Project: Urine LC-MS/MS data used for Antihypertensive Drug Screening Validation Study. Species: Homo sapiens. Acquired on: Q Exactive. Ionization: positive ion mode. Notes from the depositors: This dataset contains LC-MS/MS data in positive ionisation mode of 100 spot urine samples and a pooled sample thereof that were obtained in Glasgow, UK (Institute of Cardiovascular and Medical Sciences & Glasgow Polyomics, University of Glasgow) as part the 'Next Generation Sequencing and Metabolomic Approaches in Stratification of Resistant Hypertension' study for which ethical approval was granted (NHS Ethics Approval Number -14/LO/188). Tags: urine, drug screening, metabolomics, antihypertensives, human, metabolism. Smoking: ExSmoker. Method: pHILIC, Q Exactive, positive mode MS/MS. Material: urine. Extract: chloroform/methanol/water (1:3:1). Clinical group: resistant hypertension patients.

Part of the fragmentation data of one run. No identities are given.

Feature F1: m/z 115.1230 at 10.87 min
115.1233   4 | 98.0960   5
74.0965   26 | 72.0805   100
57.0575   7 | 55.0544   37

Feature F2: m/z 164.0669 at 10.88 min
147.0478   23 | 141.0513   13
123.0405   17 | 119.0165   10
118.0348   83 | 100.0242   100
87.0441   7 | 61.0110   18

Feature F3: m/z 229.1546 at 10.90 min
229.1533   100 | 142.0866   28
114.0554   4 | 96.0810   7
70.0651   68 | 68.0499   3
60.0811   5 | 58.0652   11

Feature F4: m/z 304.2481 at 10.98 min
199.1685   13 | 111.1164   100
69.0700   80 | 55.0548   14
53.0024   6

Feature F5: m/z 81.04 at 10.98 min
54.0343   100 | 53.9978   32

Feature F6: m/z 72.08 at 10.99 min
72.0810   100 | 57.0578   12
56.0497   2 | 55.0547   27

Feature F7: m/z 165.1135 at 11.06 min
165.1130   33 | 148.0865   75
124.0864   71 | 124.0408   9
119.0362   30 | 107.0604   100
101.0251   45 | 100.0241   12
83.0606   14 | 66.0339   32

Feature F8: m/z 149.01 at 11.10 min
149.0126   16 | 125.9977   100
73.0649   14 | 62.9294   50
59.0493   6

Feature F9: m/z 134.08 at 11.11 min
134.0816   6 | 88.0753   100
72.0806   97 | 70.0651   43

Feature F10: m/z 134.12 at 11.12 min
116.5899   5 | 88.0753   90
72.0810   100 | 70.0648   35
69.2898   4

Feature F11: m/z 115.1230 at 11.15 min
115.1231   5 | 98.0961   4
74.0965   24 | 72.0805   100
57.0575   6 | 55.0544   37

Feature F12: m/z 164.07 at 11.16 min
141.0512   10 | 123.0404   16
119.0163   17 | 118.0348   78
100.0241   100

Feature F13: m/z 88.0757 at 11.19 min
88.0760   100 | 71.0491   8
70.0649   84

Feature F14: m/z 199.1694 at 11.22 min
111.1164   67 | 69.0700   100
55.0544   14 | 53.0026   7

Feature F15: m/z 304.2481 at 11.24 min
199.1687   12 | 111.1163   100
69.0700   80 | 55.0547   15
53.0027   7

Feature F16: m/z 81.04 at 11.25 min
54.0343   100 | 53.9977   28

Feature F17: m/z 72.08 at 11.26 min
72.0810   100 | 57.0578   13
56.0497   1 | 55.0547   28

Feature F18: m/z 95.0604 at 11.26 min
95.0601   89 | 68.0496   17
54.0343   68 | 53.9978   100

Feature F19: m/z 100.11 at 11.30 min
100.1123   100 | 83.0850   23
82.0652   9 | 72.0804   27
55.0546   53

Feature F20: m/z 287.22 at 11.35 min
111.1163   100 | 70.9215   5
69.0699   95 | 55.0546   26

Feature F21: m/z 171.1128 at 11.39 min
171.1134   100 | 154.0867   8
125.1077   89 | 111.0919   5
108.0805   14 | 84.0809   7
72.0446   11 | 57.0576   9

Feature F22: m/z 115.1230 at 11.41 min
115.1230   4 | 98.0968   4
74.0963   24 | 72.0810   100
57.0578   7 | 55.0547   37

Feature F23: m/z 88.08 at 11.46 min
71.0684   4 | 71.0491   5
70.0649   100

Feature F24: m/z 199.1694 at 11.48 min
111.1164   73 | 69.0700   100
55.0544   14 | 53.0023   9

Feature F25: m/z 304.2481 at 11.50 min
199.1682   12 | 111.1174   100
69.0699   70 | 55.0547   9
53.0027   5

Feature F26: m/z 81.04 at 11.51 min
54.0343   100 | 53.9978   27

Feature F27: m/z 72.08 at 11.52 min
72.0810   100 | 57.0578   13
55.0547   27

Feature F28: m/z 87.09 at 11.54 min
87.0919   21 | 70.0655   100
58.0655   5 | 53.0389   12

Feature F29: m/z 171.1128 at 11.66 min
171.1134   100 | 154.0866   5
125.1078   97 | 111.0919   6
108.0803   15 | 89.0707   6
84.0809   8 | 72.0446   17
57.0575   10 | 55.0546   5

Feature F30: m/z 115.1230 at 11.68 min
115.1233   4 | 98.0966   5
74.0963   24 | 72.0810   100
57.0578   7 | 55.0547   37

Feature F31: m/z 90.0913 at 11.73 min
90.0912   54 | 73.0839   4
72.0810   100 | 70.0649   10

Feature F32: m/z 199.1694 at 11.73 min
111.1164   76 | 69.0700   100
55.0544   15 | 53.0026   10

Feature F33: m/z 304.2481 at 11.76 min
199.1685   13 | 111.1164   100
69.0700   73 | 55.0547   11
53.0028   5

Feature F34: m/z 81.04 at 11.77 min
77.0282   4 | 54.0343   100
53.9977   26

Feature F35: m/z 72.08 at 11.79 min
72.0809   100 | 57.0578   12
56.0497   1 | 55.0547   24

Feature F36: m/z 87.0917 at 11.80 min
87.0918   16 | 70.0655   100
58.0655   6 | 53.0390   12

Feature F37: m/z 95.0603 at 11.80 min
95.0601   77 | 68.0496   15
54.0342   65 | 53.9977   100

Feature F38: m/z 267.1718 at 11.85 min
234.0772   12 | 212.0955   42
205.0681   25 | 199.1679   5
188.1028   23 | 121.9663   6
116.9945   4 | 98.9838   100
74.0965   6

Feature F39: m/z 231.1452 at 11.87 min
231.1465   100 | 214.1201   6
144.1144   6 | 130.0868   7
127.0872   24 | 126.1024   13
109.0763   8 | 86.0960   7
85.0650   4 | 84.0809   96
67.0544   6

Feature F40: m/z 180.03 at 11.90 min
116.0022   17 | 97.9911   11
89.0053   5 | 56.9652   100

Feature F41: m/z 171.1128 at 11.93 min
171.1134   87 | 125.1077   100
108.0805   15 | 89.0707   8
84.0809   8 | 72.0445   14
57.0573   9

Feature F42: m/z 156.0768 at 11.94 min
156.0771   27 | 138.0664   57
113.1069   30 | 110.0717   46
96.0558   100 | 95.0600   5
83.0599   5 | 70.0655   7
69.0449   7

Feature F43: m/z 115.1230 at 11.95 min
115.1234   5 | 98.0962   5
74.0965   22 | 72.0806   100
57.0575   7 | 55.0544   34

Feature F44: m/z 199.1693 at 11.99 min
111.1165   67 | 69.0700   100
55.0544   14 | 53.0023   9

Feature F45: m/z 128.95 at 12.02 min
128.9529   7 | 83.0600   100
56.0499   11

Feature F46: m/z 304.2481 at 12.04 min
199.1689   13 | 111.1164   100
69.0700   68 | 55.0544   10
53.0024   5

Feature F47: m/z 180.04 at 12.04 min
163.0060   89 | 162.0219   6
135.0110   22 | 134.0269   27
117.0005   25 | 116.0164   13
116.0023   8 | 105.0008   7
102.9851   14 | 97.9909   12
89.0054   100 | 88.0213   31
86.9902   14 | 74.0057   26
73.0105   8 | 61.0108   59
58.9952   20 | 56.9651   96

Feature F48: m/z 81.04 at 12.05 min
54.0343   100 | 53.9978   38

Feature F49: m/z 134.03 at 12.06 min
129.9265   6 | 88.0212   24
74.0057   40 | 72.0805   100

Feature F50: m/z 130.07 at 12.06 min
130.0706   20 | 84.0634   100
84.0576   13 | 83.0605   23
74.0964   5

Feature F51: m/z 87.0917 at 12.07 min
87.0920   16 | 70.0650   100
58.0651   6 | 53.0390   11

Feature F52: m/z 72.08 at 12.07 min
72.0810   100 | 57.0574   14
56.0497   1 | 55.0547   24

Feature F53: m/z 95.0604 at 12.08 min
95.0600   81 | 68.0496   15
54.0343   47 | 53.9977   100

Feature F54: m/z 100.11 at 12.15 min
100.1124   100 | 83.0858   24
82.0652   7 | 72.0810   42
55.0543   52

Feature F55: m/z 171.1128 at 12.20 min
171.1135   98 | 125.1077   100
111.0919   9 | 108.0806   12
89.0707   10 | 84.0802   10
84.0444   9 | 72.0445   19
57.0573   9 | 55.0543   4

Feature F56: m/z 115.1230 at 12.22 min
115.1234   5 | 98.0961   5
74.0965   31 | 72.0811   100
57.0575   6 | 55.0548   41

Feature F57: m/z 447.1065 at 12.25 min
271.0726   43 | 256.8087   5
254.0480   9 | 225.0695   7
208.0417   31 | 182.0266   43
166.0324   22 | 140.0161   100
112.0217   7 | 96.0442   28

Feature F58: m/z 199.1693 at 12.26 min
111.1174   62 | 69.0699   100
55.0547   17 | 53.0026   9

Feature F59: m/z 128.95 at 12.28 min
83.0600   100 | 56.0499   12

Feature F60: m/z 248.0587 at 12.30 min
230.0474   17 | 150.0912   100
135.0677   15 | 134.9071   4
134.0595   5 | 107.0488   17
91.0543   22

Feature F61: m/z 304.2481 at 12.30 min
199.1684   12 | 111.1164   100
69.0700   77 | 55.0547   10
53.0027   5

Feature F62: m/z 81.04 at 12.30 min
54.0343   100 | 53.9978   35

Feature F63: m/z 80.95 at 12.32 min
80.9478   8 | 54.0343   100
53.9976   27
